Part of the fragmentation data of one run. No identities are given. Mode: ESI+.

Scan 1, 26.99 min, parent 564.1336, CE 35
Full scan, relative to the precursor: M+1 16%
strong (>30%): 453.096
weak (<5%): 227.139 401.359 431.202 546.232

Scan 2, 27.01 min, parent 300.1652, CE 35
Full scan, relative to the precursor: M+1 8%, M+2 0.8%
strong (>30%): 120.901 282.866
medium (5-30%): 138.022 282.004
weak (<5%): 102.917 246.142

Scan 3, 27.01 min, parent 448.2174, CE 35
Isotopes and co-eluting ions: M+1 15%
strong (>30%): 166.034
medium (5-30%): 263.190
weak (<5%): 430.399

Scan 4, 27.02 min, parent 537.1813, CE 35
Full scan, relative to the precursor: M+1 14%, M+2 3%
strong (>30%): 320.889 339.053 390.266 501.335 504.845 519.428
medium (5-30%): 315.078 317.136 337.237 360.929

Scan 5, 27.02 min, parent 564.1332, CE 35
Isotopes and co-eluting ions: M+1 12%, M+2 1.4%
strong (>30%): 453.075
medium (5-30%): 227.143 430.328
weak (<5%): 167.087 387.273 435.100 459.295 545.053

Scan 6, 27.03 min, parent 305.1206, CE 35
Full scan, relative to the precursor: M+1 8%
strong (>30%): 143.037
medium (5-30%): 185.108 259.224 286.127 287.217
weak (<5%): 182.010 202.985

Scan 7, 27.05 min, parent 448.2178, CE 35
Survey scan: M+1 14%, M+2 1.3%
strong (>30%): 166.029
medium (5-30%): 263.168
weak (<5%): 430.344

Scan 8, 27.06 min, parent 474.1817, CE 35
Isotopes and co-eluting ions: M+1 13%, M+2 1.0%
strong (>30%): 393.073 410.802
medium (5-30%): 248.842 375.024 392.445 456.295
weak (<5%): 230.932 342.408 357.146 411.441

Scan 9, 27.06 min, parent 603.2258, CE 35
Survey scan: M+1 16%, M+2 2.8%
strong (>30%): 452.142
medium (5-30%): 226.125 321.252 323.101 340.883 474.361 492.225 515.057 585.265 594.509

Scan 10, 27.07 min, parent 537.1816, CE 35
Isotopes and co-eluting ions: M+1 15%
strong (>30%): 518.990
medium (5-30%): 311.041 320.939 375.155 378.418 384.071 394.765 417.352 493.426 504.815

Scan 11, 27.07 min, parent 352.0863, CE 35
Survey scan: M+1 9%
strong (>30%): 189.915
medium (5-30%): 172.016

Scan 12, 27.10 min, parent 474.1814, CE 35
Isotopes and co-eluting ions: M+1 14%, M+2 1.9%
strong (>30%): 392.938 411.008
medium (5-30%): 248.980 374.883 410.367
weak (<5%): 231.036 456.315

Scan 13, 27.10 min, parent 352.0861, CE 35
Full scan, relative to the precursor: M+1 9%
strong (>30%): 190.042
medium (5-30%): 171.924

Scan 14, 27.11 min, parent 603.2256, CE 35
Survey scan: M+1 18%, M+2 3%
strong (>30%): 452.107
medium (5-30%): 226.255 322.985 341.025 492.102 585.238
weak (<5%): 207.828 470.814 473.056 474.335

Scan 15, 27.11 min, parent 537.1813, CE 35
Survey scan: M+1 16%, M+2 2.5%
strong (>30%): 334.097 361.037 407.285 439.028 443.478 475.167 506.405 510.829
medium (5-30%): 418.905

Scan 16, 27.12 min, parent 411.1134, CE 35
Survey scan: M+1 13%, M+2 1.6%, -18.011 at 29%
strong (>30%): 213.117 393.010
medium (5-30%): 231.136 249.039 259.068 375.012 388.994 392.359
weak (<5%): 264.001 401.841

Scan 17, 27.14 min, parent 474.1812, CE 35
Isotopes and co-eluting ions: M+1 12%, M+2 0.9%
strong (>30%): 393.023 410.895
medium (5-30%): 231.067 248.962 374.794 410.201 456.515
weak (<5%): 392.175

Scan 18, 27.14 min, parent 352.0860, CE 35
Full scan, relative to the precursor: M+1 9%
strong (>30%): 189.977
medium (5-30%): 171.990

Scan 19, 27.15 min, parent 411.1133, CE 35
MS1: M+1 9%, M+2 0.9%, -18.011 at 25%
strong (>30%): 213.019 393.108
medium (5-30%): 230.959 249.079 261.091 277.109 314.342 375.171 392.429 402.249

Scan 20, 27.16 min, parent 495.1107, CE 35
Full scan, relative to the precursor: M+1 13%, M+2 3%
strong (>30%): 451.278

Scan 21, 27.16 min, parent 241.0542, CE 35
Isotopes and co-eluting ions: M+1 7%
strong (>30%): 223.023
medium (5-30%): 100.997 135.030

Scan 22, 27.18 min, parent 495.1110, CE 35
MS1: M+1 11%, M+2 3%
strong (>30%): 451.184
weak (<5%): 409.192

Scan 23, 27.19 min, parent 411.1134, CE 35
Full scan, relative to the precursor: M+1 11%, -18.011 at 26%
strong (>30%): 213.213 392.451 393.164
medium (5-30%): 230.992 278.216 375.100
weak (<5%): 199.187 249.203 281.120 402.219

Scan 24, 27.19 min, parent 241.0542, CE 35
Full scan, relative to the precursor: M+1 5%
strong (>30%): 222.992
weak (<5%): 100.941 134.998

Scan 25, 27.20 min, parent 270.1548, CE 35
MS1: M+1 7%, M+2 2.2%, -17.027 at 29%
strong (>30%): 252.183 253.061
weak (<5%): 119.114 157.815 162.827 194.989 229.067 242.066 254.259 260.812

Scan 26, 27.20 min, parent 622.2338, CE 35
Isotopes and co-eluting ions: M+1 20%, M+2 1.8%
strong (>30%): 230.966 393.011 410.912
medium (5-30%): 213.091 375.261 380.363 436.220 576.071 599.706 604.593

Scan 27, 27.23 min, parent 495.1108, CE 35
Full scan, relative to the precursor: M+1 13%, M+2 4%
strong (>30%): 451.268
weak (<5%): 409.283

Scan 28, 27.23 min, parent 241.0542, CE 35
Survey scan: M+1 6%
strong (>30%): 222.992
medium (5-30%): 100.940 134.983

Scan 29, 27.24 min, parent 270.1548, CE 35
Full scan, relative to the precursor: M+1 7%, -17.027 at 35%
strong (>30%): 252.296 253.045
medium (5-30%): 125.083 163.076 226.051 229.083 242.151 251.013 257.886 260.877

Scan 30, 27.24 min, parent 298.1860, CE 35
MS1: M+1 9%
strong (>30%): 253.106
medium (5-30%): 118.927 152.009 166.113 262.258 262.957 279.350 280.168 280.976 282.089

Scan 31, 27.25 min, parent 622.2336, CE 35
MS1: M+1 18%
strong (>30%): 375.054 393.011 410.746 575.888
medium (5-30%): 231.014 357.109 370.091 462.838 487.200 516.425

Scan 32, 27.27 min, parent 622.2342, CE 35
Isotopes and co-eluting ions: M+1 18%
strong (>30%): 393.065 410.920
medium (5-30%): 231.072 374.991 393.770 421.201 498.326 575.914 589.913 604.230

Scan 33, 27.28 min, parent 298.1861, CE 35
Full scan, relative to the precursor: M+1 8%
strong (>30%): 152.058 252.989
medium (5-30%): 118.892 166.138 280.088 280.976 282.176
weak (<5%): 257.009 263.093 279.081

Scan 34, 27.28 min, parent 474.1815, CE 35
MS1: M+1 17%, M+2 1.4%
strong (>30%): 394.059 410.957 411.914
medium (5-30%): 230.918 374.997 375.938 393.177 410.332
weak (<5%): 248.997 457.383

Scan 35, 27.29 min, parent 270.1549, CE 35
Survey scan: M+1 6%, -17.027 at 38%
strong (>30%): 252.871
medium (5-30%): 229.063 242.223 252.139 260.716
weak (<5%): 152.969 226.106 246.943 248.781

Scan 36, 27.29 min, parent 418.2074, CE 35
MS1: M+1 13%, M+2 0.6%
strong (>30%): 166.022
medium (5-30%): 120.024 400.285
weak (<5%): 238.197

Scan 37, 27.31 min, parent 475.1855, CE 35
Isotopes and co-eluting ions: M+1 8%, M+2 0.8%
strong (>30%): 393.956 410.901 411.861
medium (5-30%): 230.945 374.871 375.968 392.896 410.225
weak (<5%): 232.042 457.364

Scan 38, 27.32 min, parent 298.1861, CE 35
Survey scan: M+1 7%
strong (>30%): 253.056
medium (5-30%): 90.888 118.891 151.978 263.071 280.127 282.034
weak (<5%): 100.961 166.150 281.226

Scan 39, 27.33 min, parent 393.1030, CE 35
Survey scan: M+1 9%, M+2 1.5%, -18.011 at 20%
strong (>30%): 349.136
medium (5-30%): 148.921 149.929 230.020 231.037 275.102 346.989 375.149 384.104
weak (<5%): 387.274

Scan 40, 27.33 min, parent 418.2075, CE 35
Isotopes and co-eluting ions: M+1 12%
strong (>30%): 165.971
medium (5-30%): 120.030 238.157
weak (<5%): 256.161 286.111 343.226 392.980 400.255

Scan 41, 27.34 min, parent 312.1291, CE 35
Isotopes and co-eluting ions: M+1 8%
strong (>30%): 248.973
medium (5-30%): 294.018 294.787
weak (<5%): 231.057

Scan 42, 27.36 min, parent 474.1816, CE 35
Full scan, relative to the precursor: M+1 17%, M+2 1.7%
strong (>30%): 392.943 394.017 411.027 412.011
medium (5-30%): 230.914 248.920 249.845 374.917 376.064 410.280

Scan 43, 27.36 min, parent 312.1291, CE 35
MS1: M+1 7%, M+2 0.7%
strong (>30%): 248.983
medium (5-30%): 294.138 294.881
weak (<5%): 231.023

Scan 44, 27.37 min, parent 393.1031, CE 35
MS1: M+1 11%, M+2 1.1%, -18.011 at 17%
strong (>30%): 349.190
medium (5-30%): 148.980 149.918 230.190 231.097 275.192 347.064 375.206 384.206
weak (<5%): 260.926

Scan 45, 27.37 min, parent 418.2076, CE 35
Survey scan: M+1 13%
strong (>30%): 166.134
medium (5-30%): 238.186 400.182
weak (<5%): 119.931 170.056 395.466 403.741

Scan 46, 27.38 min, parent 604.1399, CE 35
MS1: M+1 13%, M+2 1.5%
strong (>30%): 452.124 453.214
medium (5-30%): 225.951 227.079 248.138 323.109 337.405 340.949 435.198 492.126

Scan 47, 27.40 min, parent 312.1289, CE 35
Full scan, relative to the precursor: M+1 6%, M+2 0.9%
strong (>30%): 248.890
medium (5-30%): 294.785
weak (<5%): 231.063 294.125

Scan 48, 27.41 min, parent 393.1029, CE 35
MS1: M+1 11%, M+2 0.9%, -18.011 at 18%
strong (>30%): 349.151
medium (5-30%): 148.943 149.993 230.013 231.079 274.996 347.146 375.064
weak (<5%): 246.114 279.177

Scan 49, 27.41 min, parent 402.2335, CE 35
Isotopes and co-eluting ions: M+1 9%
strong (>30%): 195.094
weak (<5%): 132.968 356.782

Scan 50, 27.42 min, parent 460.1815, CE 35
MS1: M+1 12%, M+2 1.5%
strong (>30%): 166.060 312.186
medium (5-30%): 249.085 306.145 313.087 328.274 441.444 442.180
weak (<5%): 243.119 261.044

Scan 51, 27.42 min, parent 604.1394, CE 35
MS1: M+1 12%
strong (>30%): 452.091 453.134
medium (5-30%): 226.117 227.079 248.264 323.116 340.937 492.266 560.427 586.823

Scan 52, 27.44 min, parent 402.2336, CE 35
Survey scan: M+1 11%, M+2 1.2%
strong (>30%): 195.053
weak (<5%): 133.004 222.767 324.989

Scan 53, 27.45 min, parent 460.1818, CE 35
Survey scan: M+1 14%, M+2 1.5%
strong (>30%): 166.044
medium (5-30%): 232.219 252.775 312.255 328.284 347.026 363.229 414.741 442.209 443.240

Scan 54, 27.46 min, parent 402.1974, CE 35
strong (>30%): 195.106
weak (<5%): 133.019 325.003 357.039

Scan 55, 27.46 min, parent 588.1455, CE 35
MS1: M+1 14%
strong (>30%): 227.147 453.157
medium (5-30%): 191.140 294.056 323.097 440.080 440.899 476.263 565.757 569.495

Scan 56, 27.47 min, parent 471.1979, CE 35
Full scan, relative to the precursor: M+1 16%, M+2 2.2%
strong (>30%): 177.005 278.779 345.147 395.919 426.205 439.720 453.440 454.421 462.650 465.115

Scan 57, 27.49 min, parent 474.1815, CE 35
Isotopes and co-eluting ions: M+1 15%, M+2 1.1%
strong (>30%): 392.959 410.820
medium (5-30%): 248.923 374.985
weak (<5%): 230.968 374.304 456.409

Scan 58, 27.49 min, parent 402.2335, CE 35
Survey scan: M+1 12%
strong (>30%): 195.098
weak (<5%): 133.040 325.036

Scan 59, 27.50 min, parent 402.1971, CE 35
strong (>30%): 195.131
weak (<5%): 133.053

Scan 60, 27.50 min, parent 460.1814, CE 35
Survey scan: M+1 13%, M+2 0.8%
strong (>30%): 166.049 442.061
medium (5-30%): 177.084 312.311 328.361 347.130 383.167 440.993 443.237 450.488

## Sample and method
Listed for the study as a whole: Petroselinum crispum, blank sample
MS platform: LTQ-FT (Thermo Fisher Scientific)
Run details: tissue: shoot; cultivar: Paramount; organism: Petroselinum crispum
Title: LC-MS analysis of parsley
